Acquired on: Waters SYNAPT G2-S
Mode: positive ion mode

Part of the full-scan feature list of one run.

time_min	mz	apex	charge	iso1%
3.35	237.110	4.3e2	-	-
3.36	197.129	6.5e3	-	-
3.36	365.120	1.8e3	-	-
3.36	360.165	1.7e3	1	23
3.36	471.126	1.1e3	-	-
3.36	466.171	9.1e2	-	-
3.36	194.066	8.4e2	-	-
3.36	216.138	7.6e2	-	-
3.36	379.168	7.6e2	-	-
3.36	279.157	4.2e2	-	-
3.38	295.151	1.8e3	-	-
3.38	227.175	1.1e3	-	-
3.38	226.144	9.9e2	-	-
3.38	265.141	9.9e2	-	-
3.38	199.181	9.8e2	-	-
3.38	153.055	6.7e2	-	-
3.38	248.127	4.7e2	-	-
3.40	493.098	4.9e2	-	-
3.40	223.131	4.4e2	-	-
3.41	293.138	2.1e3	-	-
3.41	509.161	1.2e3	-	-
3.41	460.211	1.1e3	-	-
3.41	504.207	9.0e2	-	-
3.41	303.086	6.5e2	-	-
3.41	332.243	5.8e2	-	-
3.41	259.108	5.6e2	-	-
3.41	252.121	5.0e2	-	-
3.41	230.139	4.9e2	-	-
3.41	309.166	3.9e2	-	-
3.41	192.102	3.8e2	-	-
3.41	317.066	3.8e2	-	-
3.43	130.066	3.6e3	-	-
3.43	197.081	1.9e3	-	-
3.43	176.071	1.6e3	-	-
3.43	165.091	1.1e3	-	-
3.43	197.117	1.1e3	-	-
3.43	519.112	1.0e3	-	-
3.43	311.147	6.5e2	-	-
3.43	304.151	5.0e2	-	-
3.43	125.986	4.7e2	-	-
3.43	399.162	4.5e2	-	-
3.45	238.105	5.6e3	1	13
3.45	141.092	3.3e3	-	-
3.45	193.086	1.6e3	-	-
3.45	170.118	1.6e3	-	-
3.45	198.113	1.3e3	-	-
3.45	216.123	1.2e3	-	-
3.45	358.222	1.1e3	-	-
3.45	344.152	1.0e3	-	-
3.45	151.076	6.9e2	-	-
3.45	235.094	6.9e2	-	-
3.45	314.101	4.4e2	-	-
3.47	508.181	2.1e3	-	-
3.47	229.123	1.9e3	-	-
3.47	247.133	1.8e3	-	-
3.47	315.122	9.8e2	-	-
3.47	513.135	8.7e2	-	-
3.47	219.137	8.6e2	-	-
3.47	201.127	6.8e2	-	-
3.47	370.223	5.4e2	-	-
3.47	191.143	5.0e2	-	-
3.47	415.229	4.7e2	-	-
3.47	297.112	4.7e2	-	-
3.48	342.054	4.6e3	1	20
3.48	360.064	7.0e2	-	-
3.50	218.079	6.9e3	-	-
3.50	209.117	6.3e3	1	18
3.50	234.149	5.5e3	-	-
3.50	233.141	3.7e3	-	-
3.50	411.162	3.6e3	-	-
3.50	275.125	3.5e3	-	-
3.50	235.133	2.3e3	1	11
3.50	173.083	2.2e3	-	-
3.50	218.117	1.7e3	-	-
3.50	172.076	1.5e3	-	-
3.50	181.086	1.4e3	-	-
3.50	144.082	1.2e3	-	-
3.50	106.065	1.2e3	-	-
3.50	186.092	1.2e3	-	-
3.50	168.102	1.0e3	-	-
3.50	188.107	7.9e2	-	-
3.50	191.107	5.4e2	-	-
3.50	132.081	4.1e2	-	-
3.53	195.099	6.1e3	-	-
3.53	109.101	1.5e3	-	-
3.53	356.244	1.2e3	-	-
3.53	413.142	7.2e2	-	-
3.53	262.110	6.9e2	-	-
3.53	147.044	6.6e2	-	-
3.55	162.022	2.6e3	-	-
3.55	385.183	1.8e3	-	-
3.55	342.228	1.1e3	-	-
3.55	215.127	9.2e2	-	-
3.56	256.155	2.6e3	1	21
3.56	383.168	2.5e3	-	-
3.56	404.227	1.2e3	-	-
3.56	557.067	1.0e3	-	-
3.56	374.253	9.2e2	-	-
3.56	354.137	8.9e2	-	-
3.56	238.143	8.4e2	-	-
